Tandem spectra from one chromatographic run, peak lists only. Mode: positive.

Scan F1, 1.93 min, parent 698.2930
323.0810 51, 368.1024 48, 385.1293 23, 410.1130 47, 419.1132 40, 427.1395 25, 436.1400 35, 455.1341 19, 532.1603 29, 549.1873 100.

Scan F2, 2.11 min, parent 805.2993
141.1022 37, 159.0917 34, 213.0869 50, 284.1241 33, 300.1189 35, 415.1457 78, 468.1725 34, 486.1832 100, 644.2675 46, 805.2986 45.

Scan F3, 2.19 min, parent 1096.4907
229.1547 47, 243.1088 40, 339.2026 41, 369.1404 62, 483.1833 54, 500.2097 31, 594.2150 40, 611.2420 100, 723.2585 36, 740.2845 73.

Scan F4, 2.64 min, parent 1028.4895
129.1022 33, 186.1237 35, 244.0929 23, 325.1507 21, 454.1934 18, 575.3035 23, 750.3420 24, 768.3525 41, 897.3946 27, 1028.4895 100.

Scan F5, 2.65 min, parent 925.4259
240.0979 16, 258.1085 11, 288.1190 36, 298.1032 14, 315.1298 14, 354.1656 12, 482.2245 21, 522.2170 7, 539.2459 100, 540.2488 15.

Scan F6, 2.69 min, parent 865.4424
110.0713 39, 230.1137 8, 251.1507 10, 360.1561 11, 495.2562 17, 505.2408 10, 523.2511 100, 524.2548 12, 608.3398 8, 636.3359 34.

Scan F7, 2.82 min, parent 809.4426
183.1492 10, 199.1076 20, 211.1440 9, 322.2124 8, 328.1502 9, 346.1608 100, 347.1644 8, 436.2921 16, 464.2868 14, 556.2979 29.

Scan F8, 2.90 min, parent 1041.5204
155.0813 8, 268.1656 6, 325.1870 6, 326.1712 7, 383.1930 12, 408.2237 10, 623.3144 10, 698.3484 12, 716.3577 100, 717.3596 15.

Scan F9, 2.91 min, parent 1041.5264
228.1339 7, 268.1652 7, 327.2021 11, 383.1931 12, 408.2238 8, 623.3138 8, 641.3238 7, 698.3463 18, 716.3578 100, 717.3615 14.

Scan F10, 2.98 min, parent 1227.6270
226.1186 85, 355.1614 100, 483.2194 19, 518.2242 41, 614.3143 57, 647.2665 32, 718.3035 67, 932.4401 23, 942.4603 23, 1013.4937 40.

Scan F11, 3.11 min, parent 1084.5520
228.1344 21, 270.1085 22, 327.2029 16, 381.1405 90, 383.1923 19, 466.2299 62, 494.2246 100, 593.2933 38, 820.4196 15, 838.4326 19.

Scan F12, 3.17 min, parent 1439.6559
159.9563 3, 159.9617 4, 324.9189 3, 495.1846 3, 512.2103 16, 533.2369 7, 547.5980 3, 729.1420 3, 1421.6486 4, 1439.6552 100.

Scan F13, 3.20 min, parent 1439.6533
159.0759 5, 283.1393 6, 440.2253 8, 512.2100 22, 533.2379 6, 696.9440 6, 828.3203 6, 837.8638 6, 999.1372 6, 1439.6565 100.

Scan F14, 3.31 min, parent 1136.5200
284.1241 62, 369.2133 29, 397.2083 72, 468.2814 18, 496.2768 40, 610.3212 15, 625.3199 17, 825.4349 100, 826.4361 17, 923.4130 23.

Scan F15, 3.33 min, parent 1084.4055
104.0528 41, 246.0904 37, 281.1132 37, 361.1175 60, 428.1777 76, 483.2203 100, 559.2183 82, 616.2397 37, 673.2607 51, 804.3021 36.

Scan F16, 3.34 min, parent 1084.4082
246.0906 38, 281.1126 39, 361.1175 71, 415.1759 41, 428.1777 100, 483.2204 96, 559.2185 92, 616.2404 41, 673.2608 67, 804.3020 48.

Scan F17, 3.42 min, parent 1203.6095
231.0976 40, 345.1408 58, 360.1405 58, 426.1982 55, 444.2088 100, 557.2926 65, 656.2874 36, 769.3709 37, 898.4169 41, 916.4260 53.

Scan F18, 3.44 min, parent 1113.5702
308.1967 12, 360.1400 5, 393.2866 4, 421.2809 14, 536.3076 12, 544.2976 4, 623.3397 4, 641.3505 100, 642.3539 14, 780.4135 6.

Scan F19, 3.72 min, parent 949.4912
334.2124 9, 585.2451 12, 603.2555 6, 787.3552 6, 805.3654 8, 836.4081 11, 879.4388 14, 918.4498 38, 919.4523 10, 949.4922 100.

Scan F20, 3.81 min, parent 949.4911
263.1753 5, 334.2125 8, 585.2451 11, 603.2551 6, 805.3661 7, 836.4079 10, 879.4388 12, 918.4500 35, 919.4531 11, 949.4922 100.

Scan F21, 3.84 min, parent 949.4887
263.1754 5, 334.2124 8, 585.2451 10, 603.2551 6, 805.3659 7, 836.4080 10, 879.4387 13, 918.4503 34, 919.4529 8, 949.4921 100.

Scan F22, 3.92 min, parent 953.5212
105.9469 5, 585.2452 4, 791.3862 4, 809.3978 8, 840.4391 13, 883.4698 16, 884.4725 5, 922.4808 33, 923.4842 11, 953.5228 100.

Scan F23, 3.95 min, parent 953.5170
105.9470 5, 585.2458 5, 791.3893 5, 809.3961 6, 840.4386 14, 883.4698 15, 884.4756 4, 922.4814 31, 923.4858 7, 953.5234 100.

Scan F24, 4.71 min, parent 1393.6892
120.0808 33, 183.1492 73, 211.1441 92, 277.1183 36, 310.2126 82, 381.2497 47, 392.1454 33, 496.2774 76, 521.1874 36, 627.3718 100.

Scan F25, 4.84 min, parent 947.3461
323.2330 2, 341.2438 3, 399.0514 25, 401.0676 2, 427.0461 17, 445.0567 100, 446.0591 11, 767.2838 5, 785.2928 86, 786.2961 18.

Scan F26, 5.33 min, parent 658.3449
109.1012 13, 112.0757 60, 127.1117 57, 129.1022 77, 155.0815 31, 155.1066 35, 265.1910 50, 283.2015 100, 301.2121 16, 376.1501 19.

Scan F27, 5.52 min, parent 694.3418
151.0842 3, 177.0634 2, 203.1154 3, 242.0423 4, 319.1992 45, 320.2027 4, 398.1324 42, 399.1355 5, 416.1307 1, 694.3425 100.

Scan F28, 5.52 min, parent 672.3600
112.0756 59, 123.1167 10, 129.1021 71, 141.1272 15, 155.0814 78, 169.1222 51, 279.2066 21, 297.2171 100, 315.2277 12, 376.1501 25.

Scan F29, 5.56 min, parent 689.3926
112.0756 31, 129.1022 47, 155.0814 55, 169.1223 37, 279.2065 13, 297.2172 100, 298.2207 11, 315.2278 17, 358.1395 11, 376.1501 19.

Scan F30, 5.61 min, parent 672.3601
112.0757 61, 123.1167 11, 129.1022 75, 141.1273 18, 155.0815 81, 169.1223 56, 279.2069 19, 297.2173 100, 315.2280 12, 376.1503 24.

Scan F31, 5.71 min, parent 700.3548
112.0757 60, 129.1022 68, 155.0815 76, 219.0766 11, 279.2067 15, 307.2015 100, 308.2050 13, 325.2122 74, 343.2231 12, 376.1505 23.

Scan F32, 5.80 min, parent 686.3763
112.0757 55, 129.1022 74, 155.0815 86, 155.1428 9, 183.1379 16, 293.2222 16, 311.2329 100, 312.2365 10, 358.1392 9, 376.1501 23.

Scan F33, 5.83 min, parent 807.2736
345.2147 3, 347.2304 2, 363.2253 17, 364.2289 2, 378.0269 1, 405.0382 1, 423.0485 1, 467.0387 11, 468.0408 1, 807.2750 100.

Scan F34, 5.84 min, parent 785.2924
145.0971 3, 323.2327 3, 341.2434 3, 399.0512 42, 400.0541 4, 401.0668 4, 427.0460 12, 445.0565 100, 446.0594 12, 785.2928 16.

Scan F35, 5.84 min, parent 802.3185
323.2328 3, 341.2433 4, 399.0512 24, 401.0668 2, 427.0461 15, 445.0566 100, 446.0594 10, 767.2821 4, 785.2929 63, 786.2955 16.

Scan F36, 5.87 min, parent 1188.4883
341.2432 3, 399.0511 10, 427.0462 10, 445.0566 49, 446.0595 4, 767.2815 3, 783.2981 1, 784.3004 2, 785.2928 100, 786.2960 18.

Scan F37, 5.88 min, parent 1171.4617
341.2438 4, 399.0513 28, 401.0668 4, 427.0460 16, 443.0603 3, 445.0568 100, 446.0600 8, 767.2864 5, 785.2933 63, 786.2967 11.

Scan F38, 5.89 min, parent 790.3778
105.0699 100, 106.0733 4, 111.0441 1, 119.0491 3, 121.0648 29, 129.0545 4, 147.0651 7, 267.1228 9, 387.1802 14, 388.1830 2.

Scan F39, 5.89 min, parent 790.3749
105.0699 100, 106.0732 4, 119.0491 3, 121.0647 28, 127.0390 2, 129.0544 3, 147.0651 7, 267.1226 9, 387.1802 14, 388.1830 2.

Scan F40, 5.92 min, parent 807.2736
345.2145 3, 347.2304 2, 363.2253 16, 364.2279 1, 405.0379 1, 423.0483 1, 439.0443 1, 467.0387 11, 468.0406 1, 807.2747 100.

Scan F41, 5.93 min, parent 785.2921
171.0764 3, 323.2328 3, 341.2433 3, 399.0512 41, 400.0540 3, 401.0668 4, 427.0459 12, 445.0565 100, 446.0593 11, 785.2926 17.

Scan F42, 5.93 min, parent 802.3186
323.2325 2, 341.2433 4, 399.0512 26, 401.0673 2, 427.0462 15, 445.0567 100, 446.0597 10, 767.2817 4, 785.2929 61, 786.2960 15.

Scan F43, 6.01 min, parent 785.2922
145.0970 3, 323.2328 3, 399.0511 41, 400.0540 4, 401.0670 5, 427.0459 11, 445.0565 100, 446.0595 11, 767.2822 3, 785.2924 15.

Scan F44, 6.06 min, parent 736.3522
151.0842 2, 193.0583 3, 219.1105 2, 242.0424 3, 343.1996 2, 361.2098 49, 362.2134 4, 398.1324 28, 399.1357 3, 736.3528 100.

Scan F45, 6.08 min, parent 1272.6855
302.1527 7, 330.1483 42, 443.2323 58, 470.2614 6, 514.2693 44, 571.2910 100, 572.2938 8, 684.3752 30, 685.3774 4, 797.4587 7.

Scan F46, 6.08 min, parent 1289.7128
302.1536 4, 330.1482 31, 443.2320 43, 470.2605 8, 514.2693 43, 571.2908 100, 572.2939 8, 684.3750 45, 685.3784 8, 797.4576 18.

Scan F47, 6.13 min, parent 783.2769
149.1325 2, 171.0764 2, 339.2278 6, 399.0512 41, 400.0538 4, 401.0670 4, 427.0461 12, 445.0566 100, 446.0594 10, 783.2768 17.

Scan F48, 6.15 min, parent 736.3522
151.0843 3, 193.0583 3, 219.1106 1, 242.0420 3, 343.1999 2, 361.2099 45, 362.2132 4, 398.1325 27, 399.1355 2, 736.3530 100.

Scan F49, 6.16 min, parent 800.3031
339.2278 6, 399.0513 27, 400.0544 3, 401.0669 2, 427.0462 15, 445.0568 100, 446.0596 11, 765.2665 2, 783.2773 63, 784.2802 15.

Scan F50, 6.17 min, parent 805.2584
343.1992 4, 345.2149 3, 361.2098 37, 362.2131 4, 378.0269 1, 379.2201 1, 405.0371 1, 467.0386 6, 759.2538 1, 805.2593 100.

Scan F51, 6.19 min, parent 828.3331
339.2281 9, 399.0513 27, 400.0528 3, 427.0463 16, 445.0250 3, 445.0567 100, 446.0600 11, 765.2661 3, 783.2774 89, 784.2809 25.

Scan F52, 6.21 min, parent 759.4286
100.0756 10, 129.1022 20, 149.1325 6, 155.0815 36, 195.1380 10, 305.2222 15, 323.2329 100, 324.2362 10, 363.2256 4, 392.1451 6.

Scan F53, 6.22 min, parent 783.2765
149.1325 3, 171.0764 2, 339.2278 6, 399.0512 43, 400.0542 4, 401.0668 4, 427.0461 12, 445.0566 100, 446.0595 11, 783.2770 17.

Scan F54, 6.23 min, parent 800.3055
339.2279 5, 399.0512 30, 400.0544 6, 427.0462 16, 428.0494 3, 445.0567 100, 446.0596 19, 783.2771 47, 784.2800 12, 800.3115 4.

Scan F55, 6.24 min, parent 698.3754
112.0756 31, 129.1021 33, 149.1324 11, 155.0814 57, 195.1378 14, 305.2222 25, 323.2327 100, 324.2361 10, 358.1396 5, 376.1501 9.

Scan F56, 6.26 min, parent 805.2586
343.1996 4, 345.2148 12, 361.2097 36, 362.2130 3, 363.2261 2, 398.1326 2, 467.0386 7, 720.3577 43, 721.3608 8, 805.2590 100.

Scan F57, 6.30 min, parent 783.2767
100.0756 2, 171.0762 3, 339.2280 5, 399.0512 42, 400.0556 3, 401.0678 3, 427.0459 13, 445.0566 100, 446.0588 12, 783.2761 19.

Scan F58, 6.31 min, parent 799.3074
355.2583 4, 399.0511 39, 400.0537 4, 401.0679 4, 427.0461 13, 445.0566 100, 446.0593 13, 736.3240 3, 783.2760 6, 799.3080 20.

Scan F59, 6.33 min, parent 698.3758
112.0757 30, 129.1022 32, 149.1325 9, 155.0815 54, 195.1379 13, 219.0764 5, 305.2223 25, 323.2329 100, 324.2362 11, 376.1503 9.

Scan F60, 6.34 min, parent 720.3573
151.0841 2, 177.0632 4, 203.1152 7, 207.1356 2, 242.0421 2, 345.2149 80, 346.2185 8, 398.1326 17, 399.1359 2, 720.3580 100.

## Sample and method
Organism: Streptomyces sp.
Mass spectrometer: Q Exactive
Study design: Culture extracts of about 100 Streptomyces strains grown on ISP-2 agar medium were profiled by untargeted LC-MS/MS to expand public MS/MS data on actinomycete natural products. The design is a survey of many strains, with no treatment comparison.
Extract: methanol
Method: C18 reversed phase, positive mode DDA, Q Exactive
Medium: ISP-2 agar
Time: 14 days
Material: culture extract
Dataset: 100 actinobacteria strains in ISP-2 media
